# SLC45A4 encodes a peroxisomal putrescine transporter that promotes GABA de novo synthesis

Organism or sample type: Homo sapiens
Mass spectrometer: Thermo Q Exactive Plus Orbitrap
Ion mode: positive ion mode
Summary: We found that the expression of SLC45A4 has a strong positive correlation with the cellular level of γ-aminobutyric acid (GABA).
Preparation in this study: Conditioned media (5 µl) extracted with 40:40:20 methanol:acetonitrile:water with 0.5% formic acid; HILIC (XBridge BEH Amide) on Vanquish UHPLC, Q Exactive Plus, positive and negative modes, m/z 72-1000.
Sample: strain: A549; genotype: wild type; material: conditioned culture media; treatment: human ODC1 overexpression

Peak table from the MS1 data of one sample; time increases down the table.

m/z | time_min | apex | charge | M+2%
117.030 | 12.09 | 4.0e4 | - | -
158.097 | 12.10 | 3.9e4 | - | -
337.899 | 12.10 | 6.1e4 | - | -
230.139 | 12.11 | 4.1e4 | - | -
208.935 | 12.12 | 4.8e4 | - | -
460.276 | 12.12 | 3.9e4 | - | -
178.986 | 12.13 | 4.1e4 | - | -
166.098 | 12.18 | 3.9e4 | - | -
163.983 | 12.19 | 4.5e4 | - | -
282.118 | 12.21 | 4.0e4 | - | -
243.064 | 12.27 | 3.9e4 | - | -
197.968 | 12.30 | 5.8e4 | - | -
328.212 | 12.30 | 4.3e4 | - | -
215.125 | 12.32 | 6.1e4 | - | -
301.056 | 12.32 | 4.4e4 | - | -
154.123 | 12.32 | 3.9e4 | - | -
214.984 | 12.33 | 4.6e4 | - | -
253.044 | 12.33 | 6.0e4 | - | -
158.096 | 12.38 | 4.3e4 | - | -
503.330 | 12.40 | 4.4e4 | - | -
227.128 | 12.40 | 3.9e4 | - | -
317.209 | 12.41 | 3.9e4 | - | -
650.396 | 12.43 | 4.9e4 | - | -
451.288 | 12.43 | 4.2e4 | - | -
94.066 | 12.44 | 4.2e4 | - | -
210.113 | 12.45 | 4.2e4 | - | -
628.382 | 12.47 | 4.8e4 | - | -
174.149 | 12.48 | 3.9e4 | - | -
606.370 | 12.48 | 6.0e4 | - | -
282.118 | 12.48 | 4.1e4 | - | -
141.102 | 12.49 | 5.2e4 | - | -
302.196 | 12.53 | 4.0e4 | - | -
540.330 | 12.53 | 4.9e4 | - | -
584.356 | 12.53 | 4.7e4 | - | -
473.301 | 12.53 | 3.9e4 | - | -
245.099 | 12.54 | 4.2e4 | - | -
131.056 | 12.54 | 3.9e4 | - | -
205.033 | 12.56 | 4.8e4 | - | -
256.154 | 12.56 | 4.0e4 | - | -
157.083 | 12.57 | 4.0e4 | - | -
278.211 | 12.57 | 4.1e4 | - | -
481.317 | 12.58 | 6.3e4 | - | -
564.359 | 12.58 | 4.7e4 | - | -
206.129 | 12.58 | 4.5e4 | - | -
143.082 | 12.59 | 4.4e4 | - | -
103.039 | 12.59 | 4.0e4 | - | -
176.139 | 12.59 | 1.9e5 | - | -
177.038 | 12.59 | 5.0e4 | - | -
220.044 | 12.59 | 3.9e4 | - | -
318.264 | 12.60 | 4.8e4 | - | -
113.054 | 12.60 | 4.2e4 | - | -
153.103 | 12.61 | 4.7e4 | - | -
429.275 | 12.63 | 4.7e4 | - | -
309.217 | 12.63 | 4.3e4 | - | -
134.118 | 12.65 | 4.8e4 | - | -
98.061 | 12.65 | 3.9e4 | - | -
203.934 | 12.66 | 4.4e4 | - | -
226.165 | 12.68 | 4.0e4 | - | -
446.260 | 12.70 | 4.1e4 | - | -
208.934 | 12.73 | 3.9e4 | - | -
280.954 | 12.75 | 4.0e4 | - | -
111.067 | 12.76 | 6.6e4 | - | -
366.139 | 12.76 | 3.9e4 | - | -
370.244 | 12.76 | 3.9e4 | - | -
112.076 | 12.77 | 3.9e4 | - | -
173.078 | 12.78 | 1.6e5 | - | -
233.100 | 12.78 | 6.3e4 | - | -
584.357 | 12.78 | 3.8e4 | - | -
240.131 | 12.79 | 3.9e4 | - | -
183.113 | 12.81 | 4.0e4 | - | -
252.189 | 12.81 | 4.2e4 | - | -
115.123 | 12.82 | 4.5e4 | - | -
153.103 | 12.82 | 4.1e4 | - | -
119.086 | 12.83 | 6.0e4 | - | -
231.084 | 12.84 | 7.5e4 | - | -
175.001 | 12.84 | 7.1e4 | - | -
244.165 | 12.84 | 4.2e4 | - | -
142.086 | 12.87 | 4.0e4 | - | -
200.023 | 12.88 | 1.1e5 | - | -
156.948 | 12.88 | 8.1e4 | - | -
131.056 | 12.88 | 4.4e4 | - | -
226.165 | 12.88 | 4.2e4 | - | -
157.083 | 12.88 | 4.1e4 | - | -
206.078 | 12.88 | 3.9e4 | - | -
241.050 | 12.90 | 7.0e4 | - | -
94.066 | 12.90 | 3.9e4 | - | -
207.123 | 12.91 | 4.0e4 | - | -
262.982 | 12.91 | 5.5e4 | - | -
133.983 | 12.91 | 4.3e4 | - | -
158.097 | 12.91 | 4.1e4 | - | -
105.043 | 12.94 | 4.9e4 | - | -
129.139 | 12.95 | 1.8e5 | - | -
112.112 | 12.95 | 1.0e5 | - | -
203.223 | 12.95 | 5.7e4 | - | -
247.004 | 12.95 | 5.1e4 | - | -
207.086 | 12.95 | 4.1e4 | - | -
76.076 | 12.95 | 4.0e4 | - | -
222.170 | 12.95 | 3.8e4 | - | -
151.197 | 12.95 | 1.6e5 | - | -
222.005 | 12.95 | 8.0e4 | - | -
142.134 | 12.95 | 4.5e4 | - | -
354.264 | 12.95 | 4.3e4 | - | -
150.179 | 12.96 | 1.4e5 | - | -
219.110 | 12.96 | 8.4e4 | - | -
150.113 | 12.97 | 4.3e4 | - | -
222.055 | 12.97 | 4.2e4 | - | -
245.099 | 12.98 | 3.9e4 | - | -
158.165 | 12.99 | 5.1e4 | - | -
182.139 | 12.99 | 4.3e4 | - | -
503.330 | 12.99 | 4.0e4 | - | -
184.889 | 13.00 | 5.8e4 | - | -
166.052 | 13.00 | 4.5e4 | - | -
206.027 | 13.00 | 4.2e4 | - | -
186.995 | 13.01 | 6.0e4 | - | -
184.046 | 13.01 | 4.8e4 | - | -
414.270 | 13.01 | 3.9e4 | - | -
111.017 | 13.03 | 4.3e4 | - | -
131.082 | 13.03 | 4.0e4 | - | -
167.049 | 13.04 | 5.9e4 | - | -
187.058 | 13.04 | 1.7e5 | - | -
370.244 | 13.04 | 4.1e4 | - | -
143.118 | 13.05 | 7.0e4 | - | -
89.048 | 13.05 | 4.1e4 | - | -
128.107 | 13.05 | 3.9e4 | - | -
127.123 | 13.06 | 4.8e4 | - | -
503.330 | 13.06 | 4.6e4 | - | -
244.166 | 13.06 | 4.4e4 | - | -
240.108 | 13.06 | 4.3e4 | - | -
166.098 | 13.06 | 3.9e4 | - | -
221.139 | 13.06 | 8.8e4 | - | -
87.067 | 13.06 | 6.8e4 | - | -
117.066 | 13.06 | 4.4e4 | - | -
157.170 | 13.07 | 5.0e4 | - | -
372.259 | 13.07 | 4.2e4 | - | -
268.176 | 13.07 | 4.3e4 | - | -
204.123 | 13.07 | 4.0e4 | - | -
155.107 | 13.09 | 3.9e4 | - | -
200.989 | 13.09 | 5.4e4 | - | -
215.053 | 13.11 | 4.3e4 | - | -
153.103 | 13.11 | 3.9e4 | - | -
146.092 | 13.13 | 4.6e4 | - | -
227.175 | 13.13 | 4.0e4 | - | -
157.050 | 13.13 | 4.3e4 | - | -
201.037 | 13.14 | 5.0e4 | - | -
167.107 | 13.14 | 4.7e4 | - | -
158.922 | 13.14 | 4.6e4 | - | -
274.274 | 13.14 | 4.2e4 | - | -
103.039 | 13.14 | 4.9e4 | - | -
184.118 | 13.14 | 4.5e4 | - | -
205.107 | 13.14 | 4.2e4 | - | -
76.076 | 13.16 | 3.9e4 | - | -
158.081 | 13.17 | 4.6e4 | - | -
209.078 | 13.17 | 4.1e4 | - | -
503.330 | 13.18 | 4.7e4 | - | -
95.086 | 13.18 | 4.4e4 | - | -
370.244 | 13.18 | 3.8e4 | - | -
147.065 | 13.19 | 4.1e4 | - | -
302.196 | 13.19 | 4.1e4 | - | -
131.056 | 13.20 | 5.1e4 | - | -
222.149 | 13.20 | 4.0e4 | - | -
128.107 | 13.20 | 3.8e4 | - | -
197.128 | 13.20 | 3.9e4 | - | -
206.102 | 13.21 | 4.5e4 | - | -
180.087 | 13.22 | 4.4e4 | - | -
158.067 | 13.22 | 4.3e4 | - | -
143.082 | 13.22 | 4.3e4 | - | -
204.123 | 13.23 | 4.2e4 | - | -
155.107 | 13.23 | 4.4e4 | - | -
153.103 | 13.24 | 5.0e4 | - | -
132.066 | 13.24 | 4.9e4 | - | -
564.359 | 13.24 | 4.1e4 | - | -
257.933 | 13.25 | 1.1e5 | - | -
199.046 | 13.25 | 4.6e4 | - | -
131.082 | 13.25 | 4.3e4 | - | -
372.259 | 13.25 | 4.2e4 | - | -
182.082 | 13.25 | 3.8e4 | - | -
148.060 | 13.25 | 6.3e4 | - | -
158.056 | 13.26 | 4.8e4 | - | -
76.076 | 13.26 | 3.8e4 | - | -
262.888 | 13.27 | 4.5e4 | - | -
202.107 | 13.27 | 4.2e4 | - | -
106.050 | 13.28 | 4.0e4 | - | -
131.045 | 13.28 | 4.0e4 | - | -
151.087 | 13.28 | 4.8e4 | - | -
179.128 | 13.28 | 4.0e4 | - | -
183.077 | 13.29 | 4.4e4 | - | -
169.086 | 13.29 | 4.2e4 | - | -
226.165 | 13.30 | 4.4e4 | - | -
211.096 | 13.30 | 4.3e4 | - | -
228.123 | 13.30 | 4.3e4 | - | -
371.252 | 13.30 | 3.8e4 | - | -
134.967 | 13.31 | 1.2e5 | - | -
243.064 | 13.31 | 4.6e4 | - | -
230.139 | 13.31 | 4.4e4 | - | -
256.263 | 13.31 | 4.1e4 | - | -
158.081 | 13.31 | 4.0e4 | - | -
158.067 | 13.31 | 3.9e4 | - | -
240.131 | 13.33 | 5.2e4 | - | -
178.072 | 13.34 | 3.9e4 | - | -
113.054 | 13.34 | 4.2e4 | - | -
250.058 | 13.35 | 4.4e4 | - | -
142.939 | 13.36 | 1.1e5 | - | -
584.356 | 13.37 | 4.2e4 | - | -
309.217 | 13.37 | 4.0e4 | - | -
262.165 | 13.37 | 3.9e4 | - | -
175.108 | 13.39 | 4.8e4 | - | -
228.150 | 13.39 | 4.3e4 | - | -
212.128 | 13.39 | 3.9e4 | - | -
203.068 | 13.39 | 1.6e5 | - | -
344.207 | 13.39 | 4.6e4 | - | -
278.211 | 13.39 | 4.5e4 | - | -
564.359 | 13.39 | 3.8e4 | - | -
370.244 | 13.40 | 3.9e4 | - | -
267.120 | 13.41 | 5.8e4 | - | -
222.149 | 13.41 | 4.2e4 | - | -
145.061 | 13.41 | 4.1e4 | - | -
241.031 | 13.42 | 4.2e4 | - | -
183.113 | 13.42 | 3.9e4 | - | -
219.110 | 13.44 | 3.9e4 | - | -
182.081 | 13.44 | 3.8e4 | - | -
153.103 | 13.45 | 3.9e4 | - | -
84.045 | 13.47 | 4.4e4 | - | -
209.078 | 13.47 | 4.0e4 | - | -
95.086 | 13.47 | 4.0e4 | - | -
372.259 | 13.48 | 3.8e4 | - | -
106.050 | 13.48 | 4.1e4 | - | -
171.113 | 13.48 | 3.8e4 | - | -
296.100 | 13.49 | 6.0e4 | - | -
300.892 | 13.49 | 4.1e4 | - | -
227.175 | 13.50 | 4.2e4 | - | -
185.165 | 13.51 | 3.9e4 | - | -
206.067 | 13.51 | 4.8e4 | - | -
144.066 | 13.54 | 4.1e4 | - | -
109.102 | 13.54 | 3.9e4 | - | -
226.165 | 13.55 | 3.9e4 | - | -
226.034 | 13.56 | 7.9e4 | - | -
503.330 | 13.57 | 4.5e4 | - | -
200.237 | 13.57 | 4.2e4 | - | -
309.217 | 13.57 | 4.1e4 | - | -
302.269 | 13.57 | 3.9e4 | - | -
268.175 | 13.57 | 4.0e4 | - | -
337.899 | 13.57 | 3.9e4 | - | -
244.227 | 13.58 | 4.5e4 | - | -
256.264 | 13.58 | 4.2e4 | - | -
370.244 | 13.58 | 4.1e4 | - | -
111.081 | 13.59 | 3.9e4 | - | -
185.117 | 13.59 | 3.9e4 | - | -
194.154 | 13.60 | 5.9e4 | - | -
198.113 | 13.60 | 4.9e4 | - | -
135.102 | 13.60 | 4.0e4 | - | -
300.892 | 13.60 | 4.2e4 | - | -
392.287 | 13.60 | 4.2e4 | - | -
231.084 | 13.60 | 3.9e4 | - | -
131.056 | 13.62 | 4.4e4 | - | -
262.907 | 13.63 | 6.4e4 | - | -
302.196 | 13.63 | 4.7e4 | - | -
207.159 | 13.64 | 4.6e4 | - | -
158.922 | 13.65 | 4.7e4 | - | -
252.189 | 13.65 | 3.9e4 | - | -
184.097 | 13.65 | 3.9e4 | - | -
209.078 | 13.68 | 3.9e4 | - | -
202.084 | 13.68 | 2.2e5 | - | -
227.175 | 13.68 | 4.9e4 | - | -
198.185 | 13.68 | 4.5e4 | - | -
183.113 | 13.68 | 3.9e4 | - | -
207.086 | 13.68 | 3.8e4 | - | -
259.115 | 13.69 | 4.7e4 | - | -
222.005 | 13.69 | 3.8e4 | - | -
154.123 | 13.70 | 4.2e4 | - | -
228.123 | 13.73 | 4.1e4 | - | -
186.995 | 13.74 | 4.0e4 | - | -
157.170 | 13.75 | 3.9e4 | - | -
151.087 | 13.75 | 4.2e4 | - | -
167.049 | 13.75 | 3.9e4 | - | -
167.118 | 13.77 | 5.0e4 | - | -
111.081 | 13.77 | 3.9e4 | - | -
564.359 | 13.77 | 4.2e4 | - | -
150.076 | 13.78 | 4.4e4 | - | -
181.134 | 13.78 | 4.0e4 | - | -
204.123 | 13.78 | 4.0e4 | - | -
182.139 | 13.78 | 4.0e4 | - | -
222.149 | 13.79 | 4.0e4 | - | -
131.082 | 13.80 | 4.2e4 | - | -
120.102 | 13.81 | 4.1e4 | - | -
157.050 | 13.81 | 4.5e4 | - | -
158.097 | 13.81 | 4.4e4 | - | -
264.253 | 13.82 | 5.7e4 | - | -
147.065 | 13.83 | 4.2e4 | - | -
272.258 | 13.83 | 4.1e4 | - | -
142.086 | 13.83 | 4.5e4 | - | -
256.154 | 13.84 | 5.1e4 | - | -
302.196 | 13.84 | 4.3e4 | - | -
266.160 | 13.84 | 4.5e4 | - | -
169.086 | 13.84 | 4.2e4 | - | -
153.091 | 13.84 | 4.1e4 | - | -
157.170 | 13.84 | 4.0e4 | - | -
213.160 | 13.85 | 4.6e4 | - | -
183.077 | 13.85 | 4.4e4 | - | -
268.176 | 13.85 | 4.1e4 | - | -
250.058 | 13.85 | 3.9e4 | - | -
95.086 | 13.85 | 3.9e4 | - | -
174.149 | 13.85 | 4.6e4 | - | -
210.113 | 13.87 | 4.8e4 | - | -
222.149 | 13.87 | 4.0e4 | - | -
650.396 | 13.88 | 4.4e4 | - | -
243.064 | 13.88 | 4.1e4 | - | -
328.145 | 13.88 | 4.1e4 | - | -
227.212 | 13.88 | 3.9e4 | - | -
160.062 | 13.88 | 4.6e4 | - | -
214.984 | 13.89 | 5.7e4 | - | -
166.098 | 13.89 | 4.8e4 | - | -
301.056 | 13.89 | 4.3e4 | - | -
182.082 | 13.89 | 4.1e4 | - | -
153.103 | 13.90 | 4.3e4 | - | -
200.201 | 13.90 | 3.8e4 | - | -
115.095 | 13.92 | 4.2e4 | - | -
302.196 | 13.92 | 4.0e4 | - | -
370.244 | 13.93 | 3.9e4 | - | -
274.274 | 13.94 | 4.3e4 | - | -
226.165 | 13.94 | 4.0e4 | - | -
185.165 | 13.95 | 3.9e4 | - | -
114.067 | 13.99 | 4.5e4 | - | -
178.986 | 13.99 | 4.2e4 | - | -
228.123 | 13.99 | 4.1e4 | - | -
116.046 | 14.00 | 1.4e5 | - | -
197.128 | 14.00 | 4.0e4 | - | -
182.139 | 14.01 | 4.2e4 | - | -
158.067 | 14.02 | 3.9e4 | - | -
193.002 | 14.03 | 7.5e4 | - | -
200.237 | 14.04 | 4.0e4 | - | -
157.170 | 14.09 | 4.3e4 | - | -
180.087 | 14.09 | 3.9e4 | - | -
154.123 | 14.10 | 4.2e4 | - | -
243.064 | 14.11 | 4.4e4 | - | -
128.107 | 14.11 | 3.9e4 | - | -
230.248 | 14.12 | 5.7e4 | - | -
143.082 | 14.12 | 4.1e4 | - | -
184.118 | 14.12 | 4.1e4 | - | -
155.107 | 14.12 | 3.8e4 | - | -
372.259 | 14.16 | 4.3e4 | - | -
142.086 | 14.19 | 4.2e4 | - | -
179.128 | 14.20 | 3.8e4 | - | -
247.227 | 14.21 | 5.3e4 | - | -
344.207 | 14.21 | 4.0e4 | - | -
166.098 | 14.23 | 3.8e4 | - | -
393.298 | 14.30 | 5.3e4 | - | -
372.259 | 14.30 | 4.8e4 | - | -
244.166 | 14.32 | 4.2e4 | - | -
205.033 | 14.33 | 4.7e4 | - | -
302.196 | 14.33 | 3.9e4 | - | -
564.359 | 14.34 | 4.3e4 | - | -
268.176 | 14.34 | 4.1e4 | - | -
503.330 | 14.34 | 3.9e4 | - | -
244.227 | 14.35 | 3.9e4 | - | -
203.934 | 14.36 | 3.9e4 | - | -
370.244 | 14.36 | 4.1e4 | - | -
157.170 | 14.37 | 4.0e4 | - | -
371.252 | 14.38 | 3.8e4 | - | -
564.359 | 14.52 | 4.3e4 | - | -
200.989 | 14.53 | 3.9e4 | - | -
650.395 | 14.56 | 4.1e4 | - | -
169.086 | 14.56 | 3.9e4 | - | -
179.118 | 14.62 | 4.0e4 | - | -
302.196 | 14.62 | 3.8e4 | - | -
230.139 | 14.63 | 4.1e4 | - | -
154.123 | 14.63 | 3.8e4 | - | -
205.107 | 14.65 | 3.9e4 | - | -
278.211 | 14.66 | 4.1e4 | - | -
262.907 | 14.69 | 3.9e4 | - | -
131.082 | 14.69 | 3.9e4 | - | -
115.095 | 14.71 | 4.1e4 | - | -
584.357 | 14.71 | 4.4e4 | - | -
208.935 | 14.72 | 5.6e4 | - | -
222.170 | 14.72 | 4.1e4 | - | -
103.039 | 14.75 | 4.2e4 | - | -
174.149 | 14.77 | 4.3e4 | - | -
100.051 | 14.77 | 4.2e4 | - | -
366.139 | 14.77 | 4.0e4 | - | -
168.946 | 14.77 | 4.0e4 | - | -
153.103 | 14.78 | 4.3e4 | - | -
429.275 | 14.78 | 3.9e4 | - | -
503.330 | 14.82 | 4.5e4 | - | -
203.934 | 14.83 | 4.3e4 | - | -
198.185 | 14.86 | 3.8e4 | - | -
178.123 | 14.92 | 1.6e5 | - | -
370.244 | 14.92 | 4.2e4 | - | -
650.395 | 14.92 | 4.0e4 | - | -
302.196 | 14.94 | 4.1e4 | - | -
158.097 | 14.96 | 4.0e4 | - | -
189.073 | 14.97 | 1.9e5 | - | -
163.983 | 14.97 | 3.9e4 | - | -
195.114 | 15.03 | 7.4e4 | - | -
197.968 | 15.04 | 6.0e4 | - | -
318.264 | 15.04 | 4.6e4 | - | -
244.227 | 15.04 | 3.9e4 | - | -
252.189 | 15.06 | 4.0e4 | - | -
274.274 | 15.06 | 4.3e4 | - | -
181.134 | 15.09 | 4.1e4 | - | -
111.081 | 15.09 | 3.8e4 | - | -
115.095 | 15.11 | 3.9e4 | - | -
